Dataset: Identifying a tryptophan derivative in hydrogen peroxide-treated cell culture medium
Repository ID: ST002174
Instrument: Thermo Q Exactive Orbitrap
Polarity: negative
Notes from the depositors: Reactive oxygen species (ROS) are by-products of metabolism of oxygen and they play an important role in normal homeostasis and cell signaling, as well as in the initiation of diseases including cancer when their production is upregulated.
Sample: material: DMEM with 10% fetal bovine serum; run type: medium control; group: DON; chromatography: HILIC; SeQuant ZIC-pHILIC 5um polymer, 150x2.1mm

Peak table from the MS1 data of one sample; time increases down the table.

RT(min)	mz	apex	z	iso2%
6.91	88.9776	2.7e4	-	-
6.93	175.0619	1.9e5	1	-
6.93	106.0599	1.2e5	-	-
6.93	161.0461	9.7e4	-	-
6.93	135.0666	6.5e4	-	-
6.93	143.0353	3.7e4	-	-
6.93	146.0463	2.5e4	-	-
6.95	94.9964	6.9e4	-	-
6.95	186.0165	5.2e4	-	-
6.95	162.0222	3.2e4	-	-
6.95	193.0498	2.9e4	-	-
6.97	89.0076	2.0e5	-	-
6.99	175.0618	1.7e5	1	-
7.01	338.0009	1.2e5	-	-
7.06	89.0084	1.7e5	-	-
7.06	298.9137	3.0e4	-	-
7.08	258.9210	4.6e4	-	-
7.08	156.9421	3.7e4	-	-
7.10	232.9244	1.8e5	-	-
7.10	173.9567	1.5e5	-	-
7.10	288.9861	1.1e5	-	-
7.10	103.9979	5.9e4	-	-
7.10	310.9021	4.4e4	-	-
7.10	233.9240	2.8e4	-	-
7.10	139.0060	2.5e4	-	-
7.10	156.9541	2.5e4	-	-
7.12	154.9464	2.3e5	-	-
7.12	91.0389	2.1e5	-	-
7.12	194.9392	1.0e5	-	-
7.12	174.9540	9.3e4	-	-
7.12	270.9755	6.8e4	-	-
7.12	162.9592	5.1e4	-	-
7.12	188.9386	4.5e4	-	-
7.12	194.9052	3.0e4	-	-
7.15	218.1034	1.2e5	-	-
7.15	186.0449	1.0e5	-	-
7.15	94.9961	7.7e4	-	-
7.15	166.0171	6.8e4	-	-
7.15	184.0620	3.6e4	-	-
7.15	115.0197	2.5e4	-	-
7.15	155.9460	2.4e4	-	-
7.15	292.8915	2.3e4	-	-
7.15	140.9646	2.3e4	-	-
7.17	96.9764	2.0e5	-	-
7.17	91.0276	1.1e5	-	-
7.17	134.9721	7.4e4	-	-
7.17	201.1126	6.3e4	-	-
7.17	157.0762	3.3e4	-	-
7.17	287.9897	3.2e4	-	-
7.17	250.0365	2.6e4	-	-
7.17	192.9974	2.4e4	-	-
7.17	184.9672	2.4e4	-	-
7.17	239.1398	2.3e4	-	-
7.17	269.9792	2.3e4	-	-
7.17	340.0276	2.3e4	-	-
7.17	234.9320	2.3e4	-	-
7.19	71.0127	4.3e4	-	-
7.19	241.1079	2.5e4	-	-
7.21	89.0081	2.1e5	-	-
7.21	166.0612	8.9e4	-	-
7.21	184.0621	6.2e4	-	-
7.21	143.0351	2.6e4	-	-
7.21	220.0835	2.2e4	-	-
7.24	96.9763	1.8e5	-	-
7.24	304.0527	1.6e5	-	-
7.24	186.1128	9.5e4	1	-
7.24	283.1640	4.9e4	-	-
7.24	137.0823	3.3e4	-	-
7.24	311.0700	2.6e4	-	-
7.24	286.9120	2.5e4	-	-
7.26	214.0693	2.4e4	-	-
7.28	122.0713	1.2e5	-	-
7.28	208.9341	9.8e4	-	-
7.28	129.0574	8.6e4	-	-
7.28	237.1242	7.9e4	1	-
7.28	132.8668	6.7e4	-	-
7.28	113.0597	2.3e4	-	-
7.30	190.0503	9.3e4	-	-
7.30	170.0790	8.1e4	-	-
7.30	268.9462	5.9e4	-	-
7.30	175.0726	5.9e4	-	-
7.30	134.8637	4.3e4	-	-
7.30	210.9312	4.2e4	-	-
7.30	140.0707	3.9e4	-	-
7.30	144.0656	3.6e4	-	-
7.30	204.0547	3.5e4	-	-
7.30	226.0751	3.4e4	-	-
7.30	622.9950	2.8e4	-	-
7.30	146.0601	2.7e4	-	-
7.30	144.0444	2.5e4	-	-
7.30	248.0570	2.5e4	-	-
7.30	290.1812	2.3e4	-	-
7.30	210.0109	2.2e4	-	-
7.30	323.1567	2.2e4	-	-
7.32	207.0770	1.5e5	-	-
7.32	94.9627	7.5e4	-	-
7.32	188.0771	5.6e4	-	-
7.32	137.0740	5.6e4	-	-
7.32	139.1076	2.3e4	-	-
7.35	129.0051	2.1e5	1	-
